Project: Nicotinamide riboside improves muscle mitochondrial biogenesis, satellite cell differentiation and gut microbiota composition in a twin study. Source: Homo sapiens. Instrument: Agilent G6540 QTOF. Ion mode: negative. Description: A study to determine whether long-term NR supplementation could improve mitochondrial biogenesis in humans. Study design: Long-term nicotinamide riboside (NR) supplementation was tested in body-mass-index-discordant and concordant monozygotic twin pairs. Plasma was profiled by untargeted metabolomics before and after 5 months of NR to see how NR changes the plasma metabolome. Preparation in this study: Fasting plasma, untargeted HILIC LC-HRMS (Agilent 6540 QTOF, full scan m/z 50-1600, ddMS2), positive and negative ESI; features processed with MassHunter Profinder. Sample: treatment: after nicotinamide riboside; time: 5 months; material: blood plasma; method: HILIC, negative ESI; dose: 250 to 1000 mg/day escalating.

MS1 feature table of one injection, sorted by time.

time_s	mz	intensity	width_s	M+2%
602	546.999	8.2e2	14	-
602	250.995	9.3e2	9	-
602	524.996	8.2e2	42	-
603	488.993	8.1e2	13	-
604	584.997	9.2e2	11	-
604	560.995	8.8e2	43	-
604	396.994	8.1e2	20	-
604	713.001	8.1e2	17	-
604	482.997	9.2e2	6	-
605	318.986	1.0e3	4	-
606	478.993	8.3e2	13	-
606	570.997	8.5e2	11	-
606	531.003	8.3e2	12	-
607	472.992	8.2e2	6	-
607	256.986	8.2e2	28	-
607	350.992	8.6e2	25	-
607	384.995	8.2e2	13	-
608	356.996	9.7e2	20	-
608	536.999	9.7e2	44	-
608	338.994	8.9e2	4	-
609	500.997	1.1e3	10	-
609	813.002	9.3e2	32	-
609	438.999	9.7e2	7	-
609	568.994	8.2e2	4	-
610	551.004	9.3e2	9	-
610	334.993	8.6e2	17	-
610	344.987	8.4e2	5	-
612	450.992	9.1e2	31	-
612	318.988	8.7e2	6	-
613	350.989	9.6e2	6	-
613	358.995	8.8e2	17	-
613	548.999	8.8e2	12	-
613	372.998	8.1e2	7	-
614	314.990	1.1e3	21	-
615	490.994	8.5e2	13	-
615	522.999	8.4e2	17	-
616	350.995	9.7e2	17	-
616	456.992	9.2e2	24	-
616	547.003	8.4e2	7	-
617	226.996	9.7e2	5	-
617	424.989	8.5e2	7	-
618	396.999	8.6e2	8	-
618	274.992	8.5e2	7	-
618	452.992	8.9e2	12	-
620	390.999	9.7e2	43	-
620	749.006	8.6e2	18	-
621	466.995	9.5e2	15	-
621	566.992	8.2e2	10	-
621	396.993	9.8e2	13	-
621	679.004	8.3e2	7	-
622	384.997	1.1e3	4	-
622	354.995	9.0e2	17	-
623	422.997	9.1e2	45	-
623	478.999	8.6e2	9	-
623	448.997	9.5e2	39	-
623	341.003	8.2e2	10	-
624	596.997	1.0e3	7	-
624	670.998	8.2e2	10	-
625	432.996	8.9e2	25	-
625	711.008	8.3e2	6	-
625	516.988	8.1e2	5	-
626	458.992	9.5e2	16	-
626	471.002	8.9e2	4	-
626	437.003	8.1e2	7	-
626	627.001	8.7e2	7	-
627	318.988	1.1e3	7	-
627	500.993	1.0e3	17	-
627	577.005	8.3e2	5	-
628	350.990	9.3e2	9	-
628	334.994	8.3e2	12	-
628	599.002	8.3e2	13	-
629	522.995	9.2e2	15	-
629	408.998	8.4e2	7	-
629	483.002	8.2e2	9	-
630	326.987	9.7e2	4	-
630	488.994	8.7e2	15	-
631	356.996	1.0e3	23	-
631	389.002	9.2e2	6	-
631	294.985	1.1e3	50	-
631	340.995	9.1e2	2	-
631	468.994	9.0e2	15	-
631	434.995	8.3e2	13	-
631	302.991	8.1e2	15	-
631	537.002	8.1e2	3	-
632	400.992	9.8e2	10	-
632	294.983	8.8e2	6	-
632	514.999	8.3e2	2	-
632	406.994	9.2e2	39	-
633	452.992	9.7e2	13	-
633	652.992	8.6e2	17	-
634	456.990	9.2e2	14	-
634	565.000	8.9e2	28	-
635	536.995	8.2e2	2	-
635	486.998	9.2e2	15	-
636	318.985	8.6e2	11	-
637	506.991	1.1e3	10	-
637	392.996	8.4e2	4	-
637	454.997	8.1e2	9	-
637	567.000	8.6e2	28	-
638	180.988	9.8e2	10	-
